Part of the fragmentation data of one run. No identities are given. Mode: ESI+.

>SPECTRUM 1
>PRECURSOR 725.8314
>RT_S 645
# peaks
226.9531   2 | 337.1054   1 | 383.2566   2 | 430.9099   1 | 685.4346   14
686.4379   5 | 687.4462   1 | 705.4555   1 | 706.1481   3 | 706.4813   5
706.8073   2 | 709.7355   1 | 711.2116   1 | 722.2300   1 | 722.4761   1
722.5082   1 | 722.9821   1 | 723.1552   1 | 723.4943   2 | 723.8373   2
724.1528   1 | 724.1923   1 | 725.8291   100
END

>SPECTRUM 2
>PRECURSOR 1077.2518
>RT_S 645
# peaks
99.0740   3 | 158.9671   3 | 226.9522   47 | 227.9507   4 | 268.9631   4
270.9694   4 | 294.9453   4 | 352.8996   4 | 362.9234   8 | 430.9097   14
447.8884   3 | 478.1488   3 | 545.3879   3 | 560.5051   3 | 634.8732   4
702.8824   4 | 727.5069   3 | 770.8367   4 | 838.8356   6 | 875.5273   3
940.6411   3 | 955.0901   4 | 971.8325   4 | 1045.0964   4 | 1047.6973   6
1048.2366   3 | 1052.7344   6 | 1053.2129   5 | 1053.7086   8 | 1073.7461   5
1074.2388   3 | 1074.7083   8 | 1074.7887   7 | 1075.4674   7 | 1075.7244   64
1077.2513   100
END

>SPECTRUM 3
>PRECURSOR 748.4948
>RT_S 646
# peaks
90.9781   6 | 135.0018   6 | 137.0016   7 | 158.9625   13 | 202.9677   5
226.9499   42 | 309.2785   8 | 362.9271   14 | 389.2644   5 | 430.9144   10
566.9138   6 | 706.5011   7 | 706.8470   5 | 720.9944   6 | 724.8186   35
724.9743   8 | 725.1514   39 | 725.4985   93 | 725.7059   6 | 725.8281   100
726.1677   54 | 726.4982   47 | 726.8455   12 | 729.1602   9 | 731.0878   6
732.8163   6 | 732.9894   9 | 733.9189   5 | 744.4934   7 | 744.8317   13
745.1766   22 | 745.5146   16 | 745.5667   10 | 746.4952   6
END

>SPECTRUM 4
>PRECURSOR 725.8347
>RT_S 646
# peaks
81.0345   1 | 87.0428   1 | 175.1312   1 | 226.9504   1 | 325.2148   1
389.2518   1 | 505.3415   1 | 685.4391   10 | 686.4426   5 | 706.1447   3
706.4857   2 | 706.8214   1 | 707.1518   1 | 720.2183   1 | 722.4949   1
723.4966   2 | 723.8365   3 | 724.0096   1 | 724.1840   2 | 724.2495   1
725.8328   100
END

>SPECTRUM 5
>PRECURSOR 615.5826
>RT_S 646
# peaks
186.9659   2 | 190.0208   2 | 205.0520   1 | 226.9528   7 | 227.9592   3
267.8472   3 | 289.9311   1 | 299.1240   2 | 311.0863   1 | 343.1809   2
344.9703   2 | 358.2328   2 | 362.1595   2 | 362.9130   2 | 379.9322   1
409.9188   2 | 414.2004   2 | 440.9390   2 | 539.7517   1 | 550.9908   1
573.3504   2 | 574.2952   2 | 574.9965   2 | 588.8754   3 | 589.3978   2
605.4879   2 | 611.9293   4 | 612.3935   8 | 612.5768   1 | 612.8951   3
612.9395   3 | 613.3302   2 | 613.4037   3 | 613.7421   1 | 615.5806   100
END

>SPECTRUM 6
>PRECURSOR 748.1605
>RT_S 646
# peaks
184.8904   5 | 200.9533   5 | 226.9533   42 | 243.9464   9 | 270.9795   6
344.9428   5 | 362.9246   7 | 430.9110   8 | 498.9162   5 | 529.0974   5
706.1547   10 | 706.8336   7 | 709.3794   15 | 710.3788   8 | 711.3738   7
719.8359   5 | 724.8120   27 | 725.0105   6 | 725.1591   29 | 725.4931   100
725.7608   5 | 725.8293   67 | 726.0927   5 | 726.1670   61 | 726.5002   37
726.8463   16 | 727.8265   5 | 733.4745   5 | 744.4217   8 | 744.5023   23
744.7424   13 | 744.8430   28 | 745.1716   14 | 745.4250   6 | 745.5151   11
745.8306   7
END

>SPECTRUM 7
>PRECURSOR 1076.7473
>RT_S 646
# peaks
99.0822   3 | 226.9521   23 | 227.9508   5 | 265.1522   3 | 294.9398   3
362.9263   12 | 366.1378   2 | 403.9522   2 | 407.7572   2 | 430.9164   7
462.0015   2 | 498.8207   3 | 498.8975   6 | 528.9041   3 | 566.8853   3
634.8708   3 | 702.8777   4 | 770.4865   3 | 770.8531   3 | 788.8810   3
886.5925   3 | 906.8292   4 | 961.6933   3 | 962.1489   2 | 980.8682   3
1047.6895   4 | 1048.2549   3 | 1052.7286   3 | 1053.2180   6 | 1053.7321   4
1054.2249   4 | 1073.2496   5 | 1073.7880   3 | 1074.0796   3 | 1075.0756   3
1076.7427   100
END

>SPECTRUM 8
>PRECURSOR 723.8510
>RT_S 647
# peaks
215.1454   9 | 226.9506   20 | 503.3211   9 | 563.3851   9 | 619.4000   12
679.4808   11 | 685.4407   100 | 686.4542   19 | 706.4748   11 | 720.4666   14
720.6509   8 | 721.1364   12 | 721.4504   9 | 721.5001   12 | 722.2308   15
END

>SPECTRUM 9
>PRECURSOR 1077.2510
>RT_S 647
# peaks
158.9630   14 | 162.9957   3 | 216.9203   4 | 226.9525   32 | 294.9469   5
337.1129   3 | 362.9268   6 | 365.1479   5 | 420.8689   3 | 430.9173   9
433.0156   4 | 453.9148   3 | 471.3217   3 | 472.9092   3 | 475.2987   3
498.9006   4 | 634.8846   3 | 702.8681   3 | 737.5168   4 | 770.8419   4
838.8312   3 | 945.8533   4 | 981.3783   3 | 1010.3598   3 | 1037.6987   3
1047.1925   4 | 1047.7228   3 | 1052.7233   7 | 1054.2166   5 | 1068.6345   4
1074.7726   4 | 1075.1168   3 | 1075.2975   7 | 1075.5032   5 | 1075.7231   47
1077.2524   100
END

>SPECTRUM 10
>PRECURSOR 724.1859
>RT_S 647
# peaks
99.0816   10 | 101.0961   12 | 226.9477   45 | 387.2342   17 | 389.2596   11
420.8864   14 | 503.3259   11 | 563.3782   13 | 685.4361   100 | 686.4370   48
691.4744   13 | 706.1647   13 | 706.4873   11 | 706.8064   11 | 711.4805   11
720.5167   10 | 720.9626   11 | 721.5121   32 | 722.4795   20
END

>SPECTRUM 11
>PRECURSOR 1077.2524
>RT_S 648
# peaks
226.9525   38 | 269.9625   2 | 298.9727   5 | 299.9502   2 | 313.2036   5
336.9246   3 | 337.1067   4 | 362.9270   13 | 365.1331   3 | 428.9671   3
430.9176   9 | 440.9652   3 | 470.9447   2 | 566.8767   3 | 596.8920   3
636.0907   3 | 677.4670   3 | 700.0021   4 | 702.8587   3 | 702.8832   4
742.6965   2 | 769.1839   3 | 770.8442   5 | 866.6873   3 | 869.5413   3
869.7665   2 | 906.8415   3 | 940.8307   2 | 947.9839   3 | 1027.3234   2
1053.2212   3 | 1074.2428   3 | 1075.0430   4 | 1075.6145   2 | 1075.7245   29
1077.2490   100
END

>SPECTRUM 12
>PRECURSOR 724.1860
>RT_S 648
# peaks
81.0298   13 | 158.9608   13 | 226.9599   13 | 438.2877   12 | 496.3326   10
505.3310   11 | 545.3683   11 | 588.5594   11 | 685.4387   100 | 686.4392   37
709.7356   11 | 710.4867   10 | 722.4799   24
END

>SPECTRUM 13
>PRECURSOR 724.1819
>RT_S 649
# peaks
226.9510   27 | 438.2839   8 | 525.8405   8 | 679.4650   11 | 685.3329   11
685.4395   100 | 686.4398   34 | 687.4373   9 | 709.4847   9 | 710.2421   8
720.4580   10 | 720.9798   10 | 721.5162   11 | 721.9898   10 | 722.2293   11
722.4750   9 | 722.5078   12 | 724.1923   10
END

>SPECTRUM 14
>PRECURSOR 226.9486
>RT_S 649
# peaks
90.9769   100 | 144.1018   3 | 158.9646   35 | 159.9617   2
END

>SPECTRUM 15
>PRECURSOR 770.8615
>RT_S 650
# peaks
90.9744   6 | 148.9574   5 | 158.9636   18 | 200.9576   4 | 226.9510   100
227.9496   6 | 254.9596   4 | 294.9373   8 | 362.9192   12 | 430.9123   26
496.9671   4 | 498.9019   24 | 566.8868   17 | 634.8727   10 | 687.6689   4
698.9882   5 | 706.6292   6 | 725.4542   7 | 725.5021   15 | 725.8235   7
726.1714   10 | 726.5041   4 | 726.8610   5 | 744.5237   8 | 744.8085   7
745.1603   4 | 745.5038   3 | 767.4435   4 | 767.6144   4 | 767.8550   4
768.1780   4 | 768.5083   7 | 768.7283   5 | 768.8661   5 | 768.9072   3
769.1840   7
END

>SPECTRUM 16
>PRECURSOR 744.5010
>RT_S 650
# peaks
87.0446   6 | 150.1294   16 | 158.9619   6 | 197.9725   5 | 200.1266   6
200.9491   6 | 226.9513   33 | 265.9651   7 | 266.0088   5 | 268.9610   7
298.9666   5 | 316.2089   5 | 336.9283   6 | 362.9170   5 | 430.9107   7
485.3426   5 | 608.9135   6 | 636.1786   6 | 651.7455   5 | 676.5803   8
702.4993   5 | 720.1816   8 | 724.8156   11 | 725.1529   11 | 725.4996   100
725.8285   76 | 726.1633   60 | 726.5058   27 | 726.8271   13 | 730.8227   6
740.8426   6 | 741.1614   6 | 742.4786   5 | 742.8080   6 | 742.8607   6
744.4999   39
END

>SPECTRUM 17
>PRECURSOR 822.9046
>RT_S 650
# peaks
90.9778   5 | 158.9650   7 | 226.9477   14 | 228.9522   6 | 270.9712   5
343.2153   5 | 362.9252   10 | 393.7497   5 | 430.9115   7 | 447.9001   10
498.8997   7 | 668.9891   5 | 686.4366   5 | 720.1699   5 | 725.4980   7
728.3920   5 | 765.2055   5 | 786.0296   6 | 786.5342   7 | 787.0037   7
792.8151   5 | 802.8839   6 | 803.5431   9 | 804.2125   5 | 811.7880   5
818.4952   7 | 818.5720   7 | 818.7164   5 | 818.8977   11 | 819.2390   10
819.5764   5 | 820.5532   20 | 820.6340   6 | 821.0576   6 | 821.2590   7
822.9061   100
END

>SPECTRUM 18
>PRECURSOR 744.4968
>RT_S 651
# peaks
87.0453   6 | 90.9725   4 | 135.0020   5 | 150.1274   17 | 200.9487   7
226.9505   14 | 265.9594   4 | 362.9183   7 | 469.9261   4 | 472.8659   4
537.9142   4 | 540.8792   4 | 541.9008   3 | 606.9636   4 | 676.5661   4
677.5881   4 | 701.4722   3 | 714.2434   3 | 716.4088   4 | 724.8232   9
725.1401   5 | 725.4965   96 | 725.8328   100 | 726.1674   56 | 726.4996   26
726.8298   7 | 727.2278   4 | 729.9293   4 | 741.4970   5 | 741.6862   4
741.9854   8 | 742.5003   5 | 744.4982   62
END

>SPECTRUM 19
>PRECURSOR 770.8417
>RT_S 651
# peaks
90.9770   5 | 158.9629   26 | 226.9507   100 | 227.9498   4 | 249.1558   3
265.9636   5 | 294.9365   5 | 362.9243   19 | 364.9330   4 | 430.9127   23
498.8998   33 | 566.8844   13 | 602.4091   6 | 634.8741   11 | 635.8808   3
702.8608   6 | 703.9321   3 | 706.6316   5 | 725.2899   3 | 725.4977   10
725.8192   9 | 726.1601   18 | 726.4910   11 | 733.4839   3 | 734.0052   3
744.1571   5 | 744.4956   6 | 744.8330   10 | 767.7744   4 | 767.8490   3
768.1632   3 | 768.3106   4 | 768.5084   5 | 768.7504   6 | 768.8495   13
769.1833   12
END

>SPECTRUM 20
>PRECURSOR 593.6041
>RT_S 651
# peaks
163.0321   5 | 182.9649   8 | 189.0549   5 | 213.9813   5 | 226.9463   5
248.0290   6 | 249.1145   4 | 252.8593   5 | 252.9674   9 | 256.9883   8
258.0108   7 | 275.0410   4 | 300.8402   6 | 309.3166   19 | 310.3094   100
311.3098   39 | 312.3145   5 | 320.8738   10 | 324.9825   5 | 325.0078   4
327.3333   17 | 328.3429   8 | 337.1042   5 | 341.3541   4 | 402.2520   5
422.8806   4 | 507.2856   6 | 508.4932   5 | 525.3048   13 | 526.9159   5
590.0632   7 | 590.1266   8 | 590.5912   7 | 591.3549   4 | 591.4239   8
593.5967   36
END

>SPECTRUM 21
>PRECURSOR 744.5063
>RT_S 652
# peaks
87.0427   6 | 129.9847   4 | 150.1268   10 | 158.9593   11 | 174.0184   5
226.9517   16 | 265.9615   4 | 353.0992   5 | 362.9314   7 | 469.9201   4
472.9261   4 | 561.3589   4 | 608.8911   5 | 663.1049   4 | 707.3585   4
707.4722   5 | 720.9373   6 | 724.8121   12 | 725.1503   8 | 725.4979   100
725.8322   75 | 725.9823   5 | 726.1655   42 | 726.5014   33 | 726.8433   7
727.1758   6 | 740.4682   4 | 740.5067   5 | 740.8466   10 | 741.1611   8
741.5125   4 | 741.6083   5 | 741.9882   5 | 742.4844   7 | 742.5133   7
744.5058   83
END

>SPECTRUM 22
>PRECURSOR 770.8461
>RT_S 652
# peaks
90.9768   3 | 158.9658   27 | 226.8591   4 | 226.9523   100 | 294.9339   5
362.9258   18 | 430.9142   28 | 498.8999   26 | 501.2958   3 | 566.8880   18
567.8935   3 | 632.4281   3 | 634.8676   6 | 635.8831   3 | 679.4681   3
722.8891   3 | 725.1324   3 | 725.4870   13 | 725.8419   12 | 726.1646   10
726.4854   5 | 729.1586   3 | 744.0806   3 | 744.1625   5 | 744.4958   10
744.8333   11 | 745.1754   7 | 753.5368   3 | 755.4871   3 | 767.6037   3
768.2896   3 | 768.3534   5 | 768.8563   11 | 769.0321   3 | 769.1866   9
770.8505   4
END

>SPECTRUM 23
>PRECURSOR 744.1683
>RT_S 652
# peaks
135.0042   4 | 150.1272   9 | 158.9662   9 | 200.9515   7 | 226.9521   17
270.9757   5 | 327.2302   7 | 362.9233   8 | 430.9051   8 | 499.9027   4
605.9235   6 | 610.4698   4 | 709.5023   5 | 712.9117   4 | 719.8205   6
725.1697   4 | 725.4410   7 | 725.5024   100 | 725.8334   98 | 726.1665   47
726.3624   4 | 726.5036   34 | 727.1772   4 | 728.8412   4 | 729.1776   5
740.5131   7 | 740.8570   5 | 741.5051   6 | 741.6749   4 | 742.4946   8
742.6379   4 | 744.1641   80
END

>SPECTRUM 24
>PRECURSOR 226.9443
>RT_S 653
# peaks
90.9768   100 | 144.1015   2 | 158.9645   39 | 184.2066   3
END

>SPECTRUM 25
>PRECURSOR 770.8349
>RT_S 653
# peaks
147.0037   4 | 158.9619   21 | 161.0179   5 | 226.9514   100 | 228.9543   10
294.9387   9 | 343.2199   5 | 362.9291   24 | 430.9133   29 | 434.9677   4
498.9061   41 | 566.8834   15 | 567.8904   4 | 634.8829   13 | 638.8898   4
702.8610   6 | 725.3815   5 | 725.5064   21 | 725.8348   26 | 726.1722   10
726.4857   4 | 742.4570   4 | 744.1727   9 | 744.4812   5 | 744.5209   5
744.8404   14 | 745.1731   7 | 745.5018   4 | 759.6990   4 | 767.2746   6
767.4991   4 | 767.5890   4 | 767.6425   6 | 768.1704   6 | 768.8550   6
769.1856   14
END

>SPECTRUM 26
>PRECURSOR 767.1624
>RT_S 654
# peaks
90.9772   13 | 101.0701   41 | 158.9641   30 | 189.0139   4 | 200.9546   6
226.9502   100 | 336.9244   5 | 362.9213   17 | 430.9124   21 | 498.8988   18
566.8788   19 | 634.8669   10 | 702.8647   7 | 724.9779   5 | 725.4855   9
725.8253   11 | 726.1586   12 | 744.1115   5 | 744.1630   20 | 744.5062   36
744.8078   9 | 744.8480   16 | 745.1317   4 | 745.5131   4 | 753.2779   5
758.8171   5 | 763.5082   7 | 763.6082   4 | 763.7834   5 | 763.8294   8
764.0177   5 | 764.1857   18 | 764.5211   15 | 764.5765   7 | 765.2927   5
765.5051   7
END

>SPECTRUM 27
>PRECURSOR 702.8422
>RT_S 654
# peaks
90.9774   7 | 158.9632   19 | 162.9964   5 | 167.9453   2 | 226.9523   100
294.9312   6 | 338.9131   2 | 362.9271   25 | 365.1420   3 | 387.2319   2
430.9112   44 | 431.0191   2 | 431.9104   4 | 432.0306   2 | 498.9034   8
499.9160   2 | 500.8916   3 | 502.9322   2 | 510.4650   2 | 531.8629   4
566.8852   7 | 637.3742   2 | 647.7604   2 | 669.8770   2 | 677.1170   3
696.5978   2 | 698.9639   5 | 699.4471   13 | 699.9652   8 | 700.2154   4
700.4657   6 | 700.8727   2 | 701.2808   2
END

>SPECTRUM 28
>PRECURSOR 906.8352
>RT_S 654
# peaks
158.9620   18 | 162.9989   3 | 216.9357   4 | 226.2377   3 | 226.9506   100
227.9553   6 | 230.7755   3 | 294.9399   5 | 362.9252   20 | 430.9166   14
447.3319   3 | 466.3118   3 | 498.9171   4 | 566.8967   8 | 605.4808   3
615.5807   3 | 634.8809   12 | 702.8019   3 | 702.8664   10 | 725.8494   6
753.5200   3 | 768.1651   3 | 770.8399   8 | 771.8521   3 | 792.2209   3
838.8153   5 | 873.0474   3 | 879.9267   5 | 880.1135   4 | 880.6285   4
897.3818   3 | 902.5932   5 | 903.1194   8 | 903.6002   5 | 904.1284   3
904.8333   4
END

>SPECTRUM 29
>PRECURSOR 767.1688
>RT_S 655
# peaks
101.0708   21 | 102.1259   4 | 132.9876   4 | 158.9642   32 | 226.9506   100
273.1882   3 | 294.9283   5 | 295.2097   4 | 352.8907   6 | 362.9270   12
363.9383   7 | 423.9821   4 | 430.9090   27 | 488.8649   3 | 498.8872   11
561.3503   3 | 566.8759   8 | 634.8775   5 | 635.8605   4 | 677.9905   3
725.5052   8 | 725.8258   12 | 726.1601   7 | 744.1552   20 | 744.5055   32
744.8396   25 | 744.9303   3 | 745.1723   14 | 745.5278   9 | 763.5109   12
763.8398   15 | 764.1742   7 | 764.4863   5 | 764.5323   5 | 765.5031   3
765.6070   4
END

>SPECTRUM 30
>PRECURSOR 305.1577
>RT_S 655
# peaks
91.0526   3 | 139.0361   3 | 186.8711   4 | 190.0216   2 | 196.0486   3
228.7739   3 | 229.8554   4 | 303.0947   3 | 303.1408   4 | 305.1573   100
END

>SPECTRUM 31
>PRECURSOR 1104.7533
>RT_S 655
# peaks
158.9658   13 | 176.1520   6 | 192.1936   9 | 200.9489   7 | 203.0682   6
216.9214   6 | 217.2001   6 | 226.9517   100 | 230.9850   6 | 252.8764   6
327.2243   6 | 341.0516   7 | 362.9246   29 | 420.8855   6 | 430.9128   16
447.9717   6 | 488.8827   9 | 498.8939   13 | 556.8623   8 | 564.1285   6
573.3785   6 | 702.8585   10 | 770.8582   9 | 771.7022   6 | 772.8179   6
955.3371   7 | 974.8116   7 | 979.8034   6 | 991.3369   6 | 1024.2256   6
1032.9922   6 | 1037.7764   6 | 1056.2468   6 | 1076.0383   6 | 1077.2468   14
1082.2562   13
END

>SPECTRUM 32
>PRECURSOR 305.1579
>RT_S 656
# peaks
91.0550   7 | 92.9794   3 | 168.0425   2 | 170.0240   2 | 170.9646   3
179.8104   2 | 192.1383   2 | 212.2262   4 | 286.0026   2 | 303.1469   2
305.1558   100
END

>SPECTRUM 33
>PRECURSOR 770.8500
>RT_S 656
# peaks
158.9653   29 | 184.1077   3 | 226.9522   100 | 227.9583   6 | 231.1001   5
294.9362   5 | 320.8767   3 | 362.9268   34 | 363.9266   5 | 430.9139   17
431.9143   6 | 475.2994   3 | 479.2916   4 | 498.8985   27 | 499.9086   4
566.8940   9 | 634.8787   13 | 705.1727   3 | 725.4948   13 | 725.8392   15
726.1797   8 | 726.4981   8 | 727.1992   3 | 732.8132   3 | 744.1586   13
744.5085   15 | 744.8365   11 | 745.1572   11 | 745.5008   11 | 745.8519   4
749.5043   4 | 759.5169   4 | 767.5339   11 | 767.7695   4 | 768.5414   4
769.2081   6
END

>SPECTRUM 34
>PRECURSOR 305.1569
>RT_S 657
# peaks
91.0544   3 | 212.2433   1 | 213.2531   2 | 258.0088   2 | 303.1382   4
303.1786   2 | 305.1566   100
END

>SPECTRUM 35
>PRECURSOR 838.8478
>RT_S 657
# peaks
90.9770   5 | 158.9642   29 | 162.9986   5 | 191.0636   4 | 226.9514   100
294.9371   8 | 298.9644   3 | 302.9785   4 | 362.9234   26 | 430.8681   3
430.9133   22 | 498.9025   13 | 566.8875   37 | 567.8835   3 | 568.8962   3
634.8699   17 | 636.8660   3 | 702.8749   19 | 703.8799   3 | 725.5016   4
747.4838   3 | 767.6556   3 | 770.8533   4 | 790.9203   3 | 791.1473   4
816.8726   4 | 817.2034   3 | 817.7911   3 | 822.0263   5 | 822.2330   4
822.5622   4 | 825.9241   3 | 835.6342   3 | 835.9092   3 | 836.5696   4
837.2563   4
END

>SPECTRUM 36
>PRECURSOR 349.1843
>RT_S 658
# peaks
90.9779   5 | 147.0002   4 | 203.9929   4 | 242.9361   4 | 260.9882   3
311.1097   5 | 347.1906   4 | 347.2928   4 | 349.1809   100
END

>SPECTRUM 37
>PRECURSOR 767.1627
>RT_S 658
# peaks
90.9776   4 | 101.0713   41 | 158.9642   21 | 226.9504   100 | 227.9543   11
294.9378   5 | 362.9235   30 | 420.8817   4 | 430.9203   22 | 498.9003   39
566.8873   15 | 629.8756   4 | 634.8716   6 | 649.4505   4 | 655.4728   5
703.8655   4 | 725.5072   7 | 725.8276   8 | 726.1623   11 | 726.5125   5
736.7538   4 | 740.7821   5 | 743.7964   4 | 744.1478   23 | 744.3189   5
744.4954   15 | 744.8315   19 | 745.1648   10 | 745.5106   17 | 763.4887   6
763.5160   8 | 763.8466   14 | 764.1856   4 | 764.5032   5 | 764.8776   4
765.4977   11
END

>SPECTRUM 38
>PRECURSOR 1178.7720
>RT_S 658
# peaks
158.9545   12 | 226.9506   100 | 227.9493   7 | 232.9171   6 | 294.9391   6
325.2015   7 | 327.2267   7 | 337.1115   7 | 357.0646   7 | 360.9999   7
362.9259   21 | 420.9130   6 | 430.9121   47 | 485.9744   6 | 488.9893   7
498.8888   7 | 498.9141   12 | 566.8955   35 | 573.8685   7 | 634.8763   22
636.8623   9 | 652.7926   6 | 702.8650   12 | 728.8978   6 | 770.8745   6
776.8373   10 | 838.8106   7 | 848.6672   9 | 906.8257   13 | 907.8318   7
1042.8003   20 | 1093.2388   9 | 1102.2859   11 | 1119.7740   6 | 1176.8193   6
1178.7772   8
END

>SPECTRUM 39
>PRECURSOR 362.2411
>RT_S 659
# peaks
90.9767   58 | 91.9765   2 | 158.9639   40 | 226.0611   2 | 226.9494   79
227.9560   4 | 228.9602   2 | 243.1091   3 | 259.1320   2 | 268.2935   2
315.1345   2 | 358.7840   2 | 360.3692   5 | 362.2398   100
END

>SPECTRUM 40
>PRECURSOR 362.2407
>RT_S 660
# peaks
90.9765   29 | 91.0522   1 | 150.9962   1 | 158.9619   27 | 226.0170   1
226.9052   3 | 226.9508   35 | 237.9829   1 | 250.8872   1 | 288.1127   1
300.3405   1 | 360.2125   1 | 360.3197   1 | 360.3658   1 | 360.7083   1
362.2403   100
END

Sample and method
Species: Homo sapiens
Acquired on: maXis
Material: feces
Project: Danone fermentation study
Repository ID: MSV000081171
